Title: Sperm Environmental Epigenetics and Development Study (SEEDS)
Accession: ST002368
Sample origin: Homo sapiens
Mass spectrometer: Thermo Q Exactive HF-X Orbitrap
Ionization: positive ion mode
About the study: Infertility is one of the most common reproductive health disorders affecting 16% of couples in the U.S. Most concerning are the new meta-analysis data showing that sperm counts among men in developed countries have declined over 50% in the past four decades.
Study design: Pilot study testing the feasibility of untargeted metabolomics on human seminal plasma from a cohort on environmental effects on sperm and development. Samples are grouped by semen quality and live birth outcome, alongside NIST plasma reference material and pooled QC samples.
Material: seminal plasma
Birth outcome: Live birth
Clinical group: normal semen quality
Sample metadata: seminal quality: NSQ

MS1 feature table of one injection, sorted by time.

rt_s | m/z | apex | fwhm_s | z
287 | 147.1129 | 1.5e6 | 6 | -
287 | 745.8644 | 1.0e6 | 6 | -
287 | 113.0597 | 9.3e5 | 42 | -
288 | 433.1930 | 2.3e7 | 6 | -
288 | 226.0710 | 6.4e6 | 10 | -
288 | 289.0851 | 3.8e6 | 6 | -
288 | 623.1156 | 3.8e6 | 6 | -
288 | 622.9150 | 3.1e6 | 6 | -
288 | 622.7145 | 2.2e6 | 6 | -
288 | 778.3930 | 1.6e6 | 6 | -
288 | 778.6423 | 1.3e6 | 10 | -
288 | 519.2634 | 9.9e5 | 10 | -
290 | 376.1713 | 1.3e7 | 4 | -
290 | 581.2523 | 2.7e6 | 4 | 3
291 | 522.6670 | 2.2e7 | 6 | -
291 | 653.0820 | 2.1e7 | 6 | -
291 | 522.8675 | 1.8e7 | 6 | -
291 | 652.8313 | 1.6e7 | 6 | 2
291 | 552.2416 | 1.5e6 | 4 | -
291 | 269.2220 | 9.2e5 | 17 | -
292 | 229.1188 | 8.9e6 | 4 | -
292 | 612.5577 | 5.2e6 | 4 | -
294 | 132.9583 | 1.5e7 | 37 | 1
294 | 140.0683 | 3.0e6 | 10 | -
294 | 288.1804 | 2.8e6 | 10 | -
294 | 181.0835 | 1.0e6 | 29 | -
295 | 163.9766 | 2.3e7 | 80 | 1
295 | 173.0289 | 1.6e7 | 108 | -
295 | 268.1518 | 8.7e6 | 6 | 1
295 | 555.7925 | 7.0e6 | 4 | -
295 | 237.0792 | 4.0e6 | 286 | -
295 | 563.2618 | 2.4e6 | 7 | -
295 | 209.0784 | 1.5e6 | 10 | -
295 | 597.0914 | 1.2e6 | 17 | -
295 | 746.1124 | 8.8e5 | 15 | -
297 | 517.4966 | 1.5e7 | 7 | -
297 | 517.2460 | 1.4e7 | 7 | 2
297 | 85.0284 | 1.4e7 | 4 | -
297 | 187.0965 | 1.3e7 | 4 | 1
297 | 517.9980 | 3.5e6 | 4 | -
297 | 247.1672 | 3.5e6 | 6 | -
297 | 689.3253 | 3.1e6 | 4 | -
297 | 563.0111 | 2.9e6 | 6 | 2
297 | 144.1020 | 2.6e6 | 13 | -
297 | 623.1117 | 2.3e6 | 6 | -
297 | 623.3121 | 2.0e6 | 7 | -
297 | 211.1440 | 1.6e6 | 59 | -
297 | 418.8700 | 1.3e6 | 7 | 3
297 | 750.3458 | 1.3e6 | 6 | 3
297 | 541.5039 | 1.3e6 | 6 | -
297 | 541.2531 | 1.2e6 | 6 | 2
298 | 136.0758 | 7.9e6 | 6 | -
298 | 642.7326 | 3.2e6 | 4 | -
298 | 642.3314 | 3.1e6 | 4 | -
298 | 91.0543 | 1.7e6 | 6 | -
298 | 165.0547 | 1.6e6 | 7 | -
298 | 623.5127 | 1.2e6 | 6 | -
298 | 721.3353 | 1.1e6 | 6 | -
300 | 157.0836 | 1.1e7 | 7 | -
300 | 631.5485 | 6.7e6 | 6 | -
300 | 631.7994 | 3.3e6 | 5 | -
300 | 182.0799 | 3.0e6 | 9 | -
300 | 135.1016 | 1.3e6 | 6 | -
301 | 395.8596 | 1.0e7 | 7 | -
301 | 86.0964 | 9.6e6 | 6 | -
301 | 690.6676 | 4.6e6 | 7 | -
301 | 690.5008 | 4.4e6 | 5 | 3
301 | 828.6005 | 4.0e6 | 5 | -
301 | 828.4000 | 3.9e6 | 5 | -
301 | 828.8009 | 3.1e6 | 5 | -
301 | 690.3332 | 2.2e6 | 6 | -
301 | 691.0019 | 2.1e6 | 5 | -
301 | 829.0014 | 1.8e6 | 6 | -
301 | 554.7794 | 1.6e6 | 6 | 2
301 | 828.1995 | 1.4e6 | 5 | -
301 | 592.2882 | 1.4e6 | 6 | -
304 | 104.1070 | 1.9e7 | 200 | -
304 | 584.5042 | 1.2e7 | 6 | -
304 | 584.7047 | 8.0e6 | 6 | -
304 | 584.3037 | 7.3e6 | 6 | -
304 | 584.9052 | 5.4e6 | 6 | -
304 | 487.2545 | 5.2e6 | 6 | 3
304 | 487.4214 | 5.0e6 | 6 | -
304 | 730.3787 | 3.4e6 | 8 | -
304 | 487.0875 | 3.1e6 | 4 | 2
304 | 730.1280 | 2.5e6 | 6 | 2
304 | 585.1057 | 2.3e6 | 8 | -
304 | 730.8802 | 1.5e6 | 6 | -
304 | 499.7672 | 9.3e5 | 6 | -
305 | 628.5214 | 2.1e6 | 8 | -
305 | 628.3211 | 1.2e6 | 8 | -
309 | 114.0915 | 6.2e6 | 6 | -
309 | 650.3179 | 2.2e6 | 6 | -
309 | 136.0734 | 1.8e6 | 8 | -
310 | 491.7696 | 2.3e7 | 8 | 2
310 | 802.9087 | 2.1e7 | 8 | 2
310 | 459.3793 | 1.2e7 | 5 | -
310 | 459.5225 | 1.1e7 | 6 | -
310 | 459.2361 | 7.8e6 | 5 | -
310 | 459.6657 | 7.6e6 | 5 | -
